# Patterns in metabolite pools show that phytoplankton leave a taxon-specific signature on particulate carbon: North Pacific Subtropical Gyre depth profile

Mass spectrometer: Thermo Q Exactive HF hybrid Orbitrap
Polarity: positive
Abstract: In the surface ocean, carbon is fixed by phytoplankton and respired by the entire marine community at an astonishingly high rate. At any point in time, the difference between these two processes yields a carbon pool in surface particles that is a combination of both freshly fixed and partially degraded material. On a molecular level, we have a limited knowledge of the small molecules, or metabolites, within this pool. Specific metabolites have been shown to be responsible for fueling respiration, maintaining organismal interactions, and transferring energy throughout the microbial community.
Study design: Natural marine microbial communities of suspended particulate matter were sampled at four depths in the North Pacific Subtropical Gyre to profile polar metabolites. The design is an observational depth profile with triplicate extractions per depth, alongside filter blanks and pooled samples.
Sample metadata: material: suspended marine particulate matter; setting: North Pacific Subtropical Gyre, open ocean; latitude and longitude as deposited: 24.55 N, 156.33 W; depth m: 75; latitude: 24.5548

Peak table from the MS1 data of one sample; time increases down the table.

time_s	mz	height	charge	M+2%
1	150.103	3.8e5	-	-
1	97.102	1.1e5	-	-
1	125.060	5.0e4	-	-
1	91.055	7.5e5	-	-
1	95.050	6.2e5	-	-
1	160.023	5.8e5	-	-
1	113.060	2.0e5	-	-
1	135.081	2.0e5	-	-
1	299.062	1.7e5	-	-
1	137.133	1.4e5	-	-
1	135.117	1.2e5	-	-
1	145.122	7.7e4	-	-
1	230.084	6.6e4	-	-
1	214.038	6.2e4	-	-
2	97.065	3.9e5	-	-
2	170.097	2.8e5	-	-
2	117.091	1.9e5	-	-
2	159.138	1.7e5	-	-
2	142.996	1.7e5	-	-
2	159.026	1.3e5	-	-
2	298.086	1.0e5	-	-
2	227.040	7.2e4	-	-
2	163.097	3.0e5	-	-
2	133.068	1.7e5	-	-
2	283.263	1.2e5	1	-
2	143.143	9.6e4	-	-
2	300.079	4.7e4	-	-
2	119.086	2.7e5	-	-
2	121.032	7.1e4	-	-
3	216.096	7.6e5	-	-
3	187.126	2.2e5	-	-
3	118.069	1.6e5	-	-
3	121.101	1.4e5	-	-
3	105.070	1.4e5	-	-
3	150.027	1.2e5	-	-
3	167.055	8.9e4	-	-
3	218.092	6.0e4	-	-
3	241.216	4.8e4	-	-
3	149.045	4.4e5	-	-
3	125.024	9.4e4	-	-
3	148.039	7.2e4	-	-
3	213.798	5.5e4	-	-
3	285.010	4.5e4	-	-
3	186.022	1.1e5	-	-
3	214.033	6.7e4	-	-
3	160.031	6.4e4	-	-
3	267.268	1.2e5	-	-
3	133.065	5.3e4	-	-
3	214.026	4.9e4	-	-
3	214.131	4.9e4	-	-
4	120.056	6.7e5	1	-
4	239.237	1.8e5	-	-
4	194.129	1.3e5	-	-
4	165.126	1.3e5	-	-
4	214.031	5.6e4	-	-
4	214.152	5.4e4	-	-
4	121.064	5.2e4	-	-
4	183.174	5.2e4	-	-
4	132.056	4.8e4	-	-
4	150.103	7.0e5	1	-
4	125.071	6.9e5	-	-
4	164.118	5.5e5	-	-
4	137.082	5.1e5	-	-
4	149.082	4.0e5	-	-
4	202.109	3.2e5	-	-
4	167.093	2.7e5	-	-
4	139.074	2.6e5	-	-
4	154.061	2.1e5	-	-
4	109.040	2.0e5	-	-
4	125.084	1.7e5	-	-
4	166.098	1.6e5	-	-
4	135.081	1.5e5	-	-
4	96.056	1.5e5	-	-
4	178.134	1.3e5	-	-
4	137.095	1.2e5	-	-
4	163.112	1.2e5	-	-
4	197.116	1.1e5	-	-
4	180.113	1.0e5	-	-
4	113.035	1.0e5	-	-
4	226.089	9.9e4	-	-
4	180.090	9.6e4	-	-
4	121.029	9.0e4	-	-
4	192.150	8.2e4	-	-
4	222.160	7.7e4	-	-
4	165.077	7.2e4	-	-
4	94.040	7.1e4	-	-
4	122.046	6.8e4	-	-
4	153.055	4.8e4	-	-
5	151.035	6.6e5	-	-
5	141.983	5.3e5	-	-
5	184.043	1.9e5	-	-
5	135.067	1.1e5	-	-
5	175.535	6.7e4	-	-
6	199.988	7.4e5	-	-
6	197.103	6.7e5	1	-
6	171.993	6.0e5	-	-
6	159.969	5.3e5	-	-
6	138.066	5.1e5	-	-
6	169.977	4.5e5	-	-
6	158.986	4.5e5	-	-
